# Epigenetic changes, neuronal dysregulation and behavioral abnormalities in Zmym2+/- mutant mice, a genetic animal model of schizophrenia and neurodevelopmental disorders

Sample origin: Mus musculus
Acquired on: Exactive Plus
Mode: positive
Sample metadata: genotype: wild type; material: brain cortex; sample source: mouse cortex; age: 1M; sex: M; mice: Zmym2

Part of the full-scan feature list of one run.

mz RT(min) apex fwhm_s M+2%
429.396 7.64 1.4e5 3 -
399.384 7.64 9.4e4 3 -
451.377 7.64 4.5e5 3 -
459.424 7.64 8.7e4 13 -
427.379 7.65 5.8e5 7 -
449.362 7.65 2.5e5 6 -
491.409 7.65 2.0e5 6 -
445.409 7.65 7.6e4 14 -
409.384 7.66 9.6e4 3 -
487.456 7.66 9.4e4 6 -
456.405 7.67 1.6e5 13 -
849.509 7.69 8.2e4 4 -
889.502 7.69 3.4e5 3 18
867.520 7.69 1.9e5 3 23
385.275 7.69 5.4e5 4 -
911.484 7.70 1.2e5 3 -
751.574 7.70 7.5e4 6 -
379.249 7.71 2.0e5 4 -
236.062 7.72 7.6e4 37 -
411.275 7.72 1.3e5 4 -
640.589 7.72 9.8e4 5 -
236.084 7.72 8.7e4 20 -
361.328 7.73 7.2e4 44 -
652.517 7.74 3.5e5 4 -
236.060 7.74 8.3e4 52 -
860.546 7.74 2.1e5 3 18
360.325 7.75 3.2e5 45 -
477.371 7.75 1.3e5 57 -
474.453 7.78 9.6e4 5 -
411.384 7.79 4.0e5 6 -
678.509 7.79 3.9e5 4 13
466.397 7.79 1.4e5 5 -
428.411 7.80 1.6e5 8 -
397.369 7.81 2.6e5 5 -
412.389 7.81 9.1e4 7 -
433.366 7.81 9.1e4 10 -
226.952 7.82 9.4e4 47 -
368.390 7.83 1.5e5 4 -
675.545 7.84 1.6e5 4 -
507.404 7.84 9.2e4 9 -
444.421 7.87 1.1e5 4 -
270.978 7.88 1.3e5 45 -
491.409 7.89 1.5e5 9 -
697.487 7.90 7.6e4 4 -
522.599 7.91 5.1e5 4 9
442.302 7.91 4.3e5 51 -
425.216 7.91 2.5e5 48 -
748.595 7.94 7.6e4 3 -
500.469 7.94 1.4e5 11 -
460.437 7.95 2.6e5 3 -
443.411 7.95 2.0e5 3 -
481.367 7.95 1.0e5 3 -
474.453 7.95 8.6e4 4 -
385.236 7.95 2.3e5 44 -
780.531 7.95 9.5e4 4 33
654.381 7.96 1.2e5 36 -
678.477 7.96 8.3e4 4 -
704.524 7.96 4.2e5 7 14
929.013 7.96 8.7e4 3 -
919.496 7.97 6.3e5 4 -
941.477 7.97 3.6e5 4 -
936.523 7.97 2.2e5 4 -
949.963 7.97 1.4e5 5 -
963.458 7.97 1.4e5 4 -
795.424 7.97 9.7e4 4 -
700.574 7.97 8.6e4 3 -
292.103 7.97 8.2e4 4 -
366.140 7.98 2.1e5 5 -
930.487 7.98 1.9e5 4 -
921.001 7.98 1.6e5 3 -
928.009 7.98 1.4e5 4 -
960.452 7.98 1.3e5 4 -
274.093 7.98 1.3e5 4 -
772.940 7.98 4.4e5 4 -
952.469 7.98 2.3e5 4 -
949.461 7.98 1.4e5 4 -
532.471 7.98 7.7e4 3 -
920.499 7.98 3.2e5 4 -
938.470 7.98 1.0e5 3 -
794.922 7.99 9.4e4 4 -
568.568 7.99 7.5e5 4 9
455.314 7.99 7.4e4 43 -
701.561 8.00 3.0e5 4 -
519.440 8.02 9.7e4 6 -
721.588 8.02 2.1e5 3 -
431.387 8.02 8.4e4 3 -
479.409 8.03 2.1e5 9 -
429.374 8.03 1.6e5 4 -
425.400 8.03 1.7e5 11 -
430.380 8.03 1.6e5 3 -
452.364 8.03 1.0e5 5 -
692.524 8.06 1.9e5 3 20
728.524 8.06 1.0e5 4 -
924.479 8.08 1.7e5 4 -
738.551 8.08 1.1e5 5 -
774.611 8.08 7.2e4 4 -
902.497 8.09 3.0e5 4 -
442.427 8.09 9.2e4 11 -
778.540 8.09 6.0e5 4 -
475.379 8.09 1.1e5 8 -
